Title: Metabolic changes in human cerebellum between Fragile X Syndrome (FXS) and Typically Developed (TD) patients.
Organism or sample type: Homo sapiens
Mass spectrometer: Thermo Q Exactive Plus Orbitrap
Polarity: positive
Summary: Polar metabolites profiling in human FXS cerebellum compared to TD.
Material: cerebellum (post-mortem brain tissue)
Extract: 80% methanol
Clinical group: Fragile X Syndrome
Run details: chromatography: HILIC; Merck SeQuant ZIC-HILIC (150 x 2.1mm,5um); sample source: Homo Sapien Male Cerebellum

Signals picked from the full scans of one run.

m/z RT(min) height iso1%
125.038 4.83 1.7e4 -
255.145 4.86 1.3e5 -
212.106 4.86 7.9e4 -
190.086 4.86 5.5e4 -
178.006 4.86 4.9e4 -
219.033 4.86 4.8e4 -
88.079 4.86 4.0e4 -
212.081 4.86 3.2e4 -
268.127 4.86 2.9e4 -
150.113 4.86 2.9e4 -
416.212 4.86 2.6e4 -
212.087 4.88 6.7e4 -
167.084 4.88 4.5e4 -
180.032 4.88 4.4e4 -
142.142 4.88 2.8e4 -
113.103 4.88 2.7e4 -
377.229 4.88 2.6e4 -
488.358 4.91 3.5e4 -
107.967 4.91 2.6e4 -
168.150 4.91 2.1e4 -
283.129 4.91 1.8e4 -
158.081 4.93 1.2e5 -
96.064 4.93 3.2e4 -
186.222 4.93 2.9e4 -
153.139 4.93 2.6e4 -
372.186 4.93 2.4e4 -
328.295 4.93 2.1e4 -
82.066 4.93 2.0e4 -
87.056 4.93 2.0e4 -
146.980 4.96 1.8e5 -
126.066 4.96 6.8e4 -
205.086 4.96 4.4e4 -
124.041 4.96 1.9e4 -
250.927 4.98 3.3e4 -
115.095 4.98 3.0e4 -
214.180 4.98 2.9e4 -
304.299 4.98 2.4e4 -
167.107 4.98 2.3e4 -
73.077 4.98 2.3e4 -
144.066 5.01 5.1e4 -
88.073 5.01 4.3e4 -
136.112 5.01 3.0e4 -
108.081 5.01 2.1e4 -
208.064 5.03 8.6e4 -
577.413 5.03 3.6e4 -
211.200 5.03 3.5e4 -
242.175 5.03 3.1e4 -
200.237 5.03 2.9e4 -
210.135 5.03 2.6e4 -
173.165 5.03 2.6e4 -
79.042 5.03 2.5e4 -
155.107 5.03 2.5e4 -
709.489 5.03 2.4e4 -
103.087 5.03 2.3e4 -
183.101 5.05 1.5e5 -
134.081 5.05 4.8e4 -
151.087 5.05 3.2e4 -
230.175 5.05 3.2e4 -
212.164 5.05 3.0e4 -
216.123 5.05 2.4e4 -
160.901 5.05 2.3e4 -
273.084 5.08 1.3e5 -
169.097 5.08 1.0e5 -
275.018 5.08 5.7e4 -
141.102 5.08 3.4e4 -
105.074 5.08 3.2e4 -
89.060 5.08 3.1e4 -
121.040 5.08 2.3e4 -
181.010 5.10 1.4e5 -
225.146 5.10 1.2e5 -
236.150 5.10 6.2e4 -
124.087 5.10 5.6e4 -
283.140 5.10 5.2e4 -
200.128 5.10 5.0e4 -
153.091 5.10 2.7e4 -
110.035 5.13 1.5e5 -
178.072 5.13 1.4e5 -
119.035 5.13 1.3e5 -
200.054 5.13 1.1e5 -
224.114 5.13 9.4e4 -
251.992 5.13 7.0e4 -
94.040 5.13 4.3e4 -
143.118 5.13 4.0e4 -
234.185 5.13 3.7e4 -
206.083 5.13 3.7e4 -
199.011 5.13 3.5e4 -
186.149 5.13 3.3e4 -
175.999 5.13 3.1e4 -
156.102 5.13 2.5e4 -
111.021 5.15 1.1e5 -
137.032 5.15 1.0e5 -
129.139 5.15 9.3e4 -
311.040 5.15 8.3e4 -
240.109 5.15 6.7e4 -
241.069 5.15 5.9e4 -
196.984 5.15 5.7e4 -
231.111 5.15 5.0e4 -
98.985 5.15 3.9e4 -
193.122 5.15 3.0e4 -
137.054 5.17 1.7e5 -
